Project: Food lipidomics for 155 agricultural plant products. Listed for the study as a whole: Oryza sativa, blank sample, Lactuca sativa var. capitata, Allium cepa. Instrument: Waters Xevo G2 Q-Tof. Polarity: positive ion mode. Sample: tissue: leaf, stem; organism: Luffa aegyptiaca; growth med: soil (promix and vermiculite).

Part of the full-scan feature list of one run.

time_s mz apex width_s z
714 114.091 8.5e2 7 -
714 171.152 6.5e2 3 -
714 156.137 4.2e2 1 -
715 871.570 9.5e2 5 1
715 893.544 7.6e2 4 1
715 338.346 3.1e2 2 -
715 183.147 4.6e2 3 -
715 279.156 3.2e2 3 -
715 129.100 4.8e2 2 -
715 695.461 3.6e2 3 -
716 111.092 1.5e3 17 -
716 207.163 4.3e2 2 -
716 427.377 5.0e2 3 -
716 450.361 4.3e2 4 -
717 190.957 8.3e2 12 -
717 128.109 7.6e2 3 -
717 157.138 4.7e2 2 -
717 392.289 5.4e2 3 -
717 690.506 4.4e2 2 -
717 693.442 3.3e2 2 -
717 714.499 3.1e2 2 -
717 149.934 1.3e3 1 -
717 139.124 6.5e2 3 -
717 301.217 5.9e2 8 -
717 872.557 3.7e2 2 -
717 419.305 3.6e2 2 -
717 197.158 3.6e2 2 -
717 171.148 5.3e2 4 -
718 710.476 3.8e2 1 -
718 149.021 9.1e2 2 -
718 893.544 6.3e2 1 -
718 129.098 4.6e2 2 -
718 712.495 4.5e2 2 -
718 167.034 3.2e2 4 -
718 688.493 8.9e2 10 1
718 155.121 4.1e2 2 -
718 170.149 3.5e2 3 -
718 207.159 3.4e2 3 -
719 171.151 5.2e2 3 -
719 199.171 4.5e2 2 -
719 158.152 3.3e2 2 -
719 151.125 6.8e2 6 -
719 758.566 3.1e2 1 -
720 279.158 4.6e2 2 -
720 301.214 4.5e2 2 -
720 450.352 4.6e2 3 1
720 171.137 4.6e2 2 -
720 872.574 5.3e2 3 -
720 714.499 3.8e2 3 -
720 142.129 3.1e2 1 -
721 695.451 3.6e2 3 -
721 188.955 1.1e3 2 -
721 688.481 8.0e2 2 -
721 155.118 6.5e2 4 -
721 894.545 5.6e2 2 -
721 427.375 4.8e2 3 -
722 142.123 5.3e2 10 -
722 409.386 3.9e2 3 -
722 893.532 6.0e2 7 -
722 125.105 5.5e2 1 -
722 689.493 3.8e2 2 -
722 279.162 5.0e2 2 -
723 156.136 4.1e2 2 -
723 409.379 3.3e2 4 -
723 450.360 5.2e2 4 -
723 207.157 5.0e2 1 -
723 219.173 3.5e2 1 -
723 163.133 3.4e2 2 -
723 690.507 4.0e2 2 -
723 151.126 5.3e2 2 -
724 241.201 4.7e2 1 -
724 207.165 7.4e2 3 -
724 129.104 6.4e2 6 -
724 167.032 3.2e2 3 -
725 714.504 3.7e2 3 -
725 156.141 3.1e2 5 -
725 129.100 3.1e2 2 -
725 688.501 5.9e2 2 -
725 171.151 5.6e2 3 -
725 279.158 3.7e2 2 -
725 436.337 3.9e2 1 -
725 125.108 6.9e2 3 -
726 921.910 4.7e2 2 -
727 688.481 8.8e2 3 -
727 188.959 7.8e2 5 -
727 190.960 6.2e2 2 -
727 156.111 4.8e2 2 -
727 151.122 6.4e2 3 -
727 712.485 4.5e2 6 -
727 129.105 4.0e2 2 -
727 758.567 3.7e2 2 -
727 872.585 5.9e2 2 -
727 693.448 3.5e2 7 -
728 139.122 6.3e2 2 -
728 689.478 5.5e2 2 -
728 137.110 3.2e2 7 -
728 536.428 3.2e2 2 -
728 183.150 7.5e2 11 -
728 114.092 7.1e2 4 -
728 893.532 5.8e2 4 -
